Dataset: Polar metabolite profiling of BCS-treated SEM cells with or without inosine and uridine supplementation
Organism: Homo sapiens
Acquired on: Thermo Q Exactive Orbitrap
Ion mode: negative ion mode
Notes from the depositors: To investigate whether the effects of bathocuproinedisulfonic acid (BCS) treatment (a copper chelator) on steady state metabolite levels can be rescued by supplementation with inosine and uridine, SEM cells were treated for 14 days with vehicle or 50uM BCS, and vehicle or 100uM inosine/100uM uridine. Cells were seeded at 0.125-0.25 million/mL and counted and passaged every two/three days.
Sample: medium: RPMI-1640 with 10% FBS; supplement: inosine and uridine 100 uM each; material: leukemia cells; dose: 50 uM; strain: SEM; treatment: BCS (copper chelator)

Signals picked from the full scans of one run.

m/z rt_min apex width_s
247.046 10.41 1.4e5 15
259.977 10.41 1.2e5 22
284.268 10.41 1.2e5 8
207.094 10.41 1.1e5 9
259.046 10.41 1.0e5 7
177.005 10.41 1.0e5 10
182.060 10.41 9.8e4 55
135.058 10.41 7.4e4 12
136.037 10.43 2.2e5 6
372.003 10.43 2.0e5 13
185.010 10.43 1.3e5 23
230.000 10.43 1.1e5 13
379.088 10.45 2.9e5 50
461.057 10.45 1.6e5 33
172.987 10.45 1.4e5 8
76.970 10.47 4.3e5 96
221.031 10.47 1.3e5 11
248.973 10.47 1.2e5 55
335.061 10.47 1.0e5 30
117.017 10.47 1.0e5 15
171.140 10.47 9.4e4 15
426.031 10.49 2.3e5 13
139.024 10.49 1.7e5 16
115.041 10.49 8.8e4 73
99.009 10.51 1.2e6 47
244.971 10.51 9.6e4 35
238.007 10.51 7.3e4 8
72.993 10.53 3.7e5 12
263.041 10.53 2.5e5 23
143.073 10.53 1.1e5 13
114.057 10.53 8.5e4 45
505.083 10.53 8.1e4 7
341.073 10.55 1.2e6 18
151.982 10.55 1.2e5 9
307.035 10.55 8.5e4 11
162.021 10.55 8.3e4 79
208.987 10.55 7.7e4 23
88.040 10.55 6.5e4 14
87.009 10.57 1.1e6 8
557.081 10.57 2.7e5 15
396.970 10.57 1.9e5 15
423.077 10.57 1.7e5 19
467.048 10.57 1.4e5 19
299.041 10.57 1.2e5 19
461.073 10.57 1.0e5 14
263.058 10.57 9.9e4 9
119.036 10.57 7.2e4 8
121.042 10.57 7.1e4 28
451.073 10.59 2.7e5 15
169.015 10.59 1.3e5 34
206.031 10.59 1.3e5 18
357.970 10.59 1.2e5 18
212.998 10.59 1.2e5 30
180.060 10.59 1.1e5 16
395.064 10.59 8.7e4 29
336.010 10.61 7.5e5 14
465.088 10.61 1.5e5 33
421.042 10.61 1.2e5 33
124.005 10.61 7.5e4 9
309.992 10.61 7.3e4 22
303.083 10.63 9.7e5 14
667.024 10.63 2.4e5 25
156.031 10.63 1.0e5 20
235.046 10.65 5.9e5 16
184.987 10.65 2.4e5 19
357.047 10.65 1.0e5 15
533.087 10.65 8.8e4 7
317.031 10.65 8.2e4 9
90.028 10.65 6.7e4 14
82.961 10.65 6.4e4 18
334.010 10.67 1.6e6 15
285.073 10.67 3.3e5 13
149.010 10.67 2.6e5 16
246.990 10.67 1.1e5 9
395.083 10.67 8.5e4 40
82.030 10.67 8.4e4 12
144.032 10.67 8.3e4 15
155.019 10.67 7.9e4 20
87.007 10.67 7.1e4 19
118.024 10.67 6.7e4 8
350.042 10.69 1.1e6 8
392.036 10.69 6.5e5 5
367.052 10.69 4.8e5 34
303.017 10.69 3.6e5 5
295.031 10.69 3.6e5 5
175.017 10.69 3.0e5 13
291.016 10.69 2.6e5 15
275.041 10.69 2.3e5 28
319.011 10.69 2.3e5 14
380.051 10.69 1.9e5 20
297.883 10.69 1.8e5 15
295.885 10.69 1.7e5 43
73.029 10.69 1.6e5 14
321.027 10.69 1.6e5 19
353.043 10.69 1.4e5 15
137.026 10.69 1.2e5 95
689.008 10.69 1.2e5 20
440.085 10.69 1.2e5 18
326.188 10.69 1.1e5 68
274.003 10.69 1.1e5 6
558.113 10.69 9.4e4 8
136.005 10.69 9.0e4 48
100.012 10.69 8.6e4 26
181.015 10.69 8.0e4 6
393.067 10.69 7.6e4 8
238.008 10.69 7.2e4 27
183.031 10.69 6.1e4 9
80.012 10.69 5.8e4 9
261.948 10.71 3.2e5 21
541.085 10.71 2.7e5 32
368.977 10.71 1.1e5 20
249.062 10.71 8.8e4 21
291.008 10.71 8.4e4 20
485.095 10.71 7.6e4 16
139.016 10.71 6.8e4 12
403.014 10.71 5.6e4 7
171.001 10.71 5.5e4 13
72.993 10.73 3.2e5 9
382.965 10.73 1.0e5 11
491.048 10.73 8.9e4 13
445.004 10.73 8.8e4 15
403.031 10.73 6.6e4 9
135.074 10.75 2.7e5 8
423.262 10.75 1.4e5 6
171.140 10.75 8.5e4 54
135.026 10.76 6.7e5 13
402.011 10.76 4.3e5 19
525.053 10.76 2.5e5 13
578.960 10.76 1.5e5 26
199.171 10.76 1.1e5 76
156.031 10.76 7.7e4 8
194.997 10.76 7.2e4 11
265.056 10.78 4.4e5 15
239.004 10.78 2.9e5 38
449.037 10.78 1.3e5 39
131.000 10.78 1.1e5 19
423.247 10.78 9.7e4 11
212.974 10.78 8.7e4 18
479.085 10.78 7.9e4 9
363.056 10.78 6.7e4 6
164.036 10.78 4.4e4 11
334.046 10.80 1.3e6 20
155.000 10.80 5.9e5 60
112.989 10.80 5.8e5 12
135.027 10.80 4.7e5 7
523.074 10.80 4.6e5 50
477.069 10.80 1.9e5 24
343.031 10.80 1.5e5 16
326.964 10.80 1.1e5 22
201.005 10.80 1.1e5 21
537.053 10.80 8.3e4 18
254.979 10.82 1.9e5 22
295.067 10.82 1.3e5 38
350.975 10.82 1.1e5 44
143.073 10.82 8.7e4 11
201.982 10.82 6.6e4 9
171.989 10.82 6.4e4 21
398.957 10.82 5.4e4 8
96.960 10.84 7.2e5 21
285.025 10.84 3.5e5 16
365.035 10.84 3.2e5 21
126.021 10.84 2.7e5 60
440.998 10.84 2.6e5 14
134.991 10.84 2.1e5 14
72.993 10.84 1.8e5 16
395.028 10.84 1.5e5 37
313.020 10.84 1.2e5 15
368.966 10.84 8.0e4 18
291.053 10.84 7.4e4 22
94.993 10.84 6.9e4 12
475.056 10.84 6.2e4 12
87.009 10.86 1.1e6 26
390.036 10.86 1.0e6 5
393.048 10.86 9.2e5 16
177.030 10.86 7.6e5 16
352.041 10.86 4.9e5 26
353.053 10.86 4.3e5 8
175.018 10.86 3.9e5 9
175.032 10.86 3.6e5 11
425.072 10.86 3.2e5 33
168.982 10.86 2.5e5 11
404.028 10.86 1.9e5 19
427.073 10.86 1.9e5 27
406.044 10.86 1.7e5 20
229.987 10.86 1.7e5 6
175.087 10.86 1.1e5 14
171.008 10.86 1.1e5 7
394.992 10.86 1.0e5 6
274.002 10.86 9.4e4 41
288.975 10.86 8.6e4 21
261.966 10.86 8.4e4 12
409.064 10.86 7.4e4 22
157.088 10.86 6.6e4 19
71.014 10.88 2.9e5 58
371.538 10.88 1.6e5 14
441.069 10.88 1.5e5 20
128.000 10.88 1.4e5 62
421.007 10.88 1.2e5 15
181.015 10.88 6.7e4 9
150.021 10.88 6.5e4 8
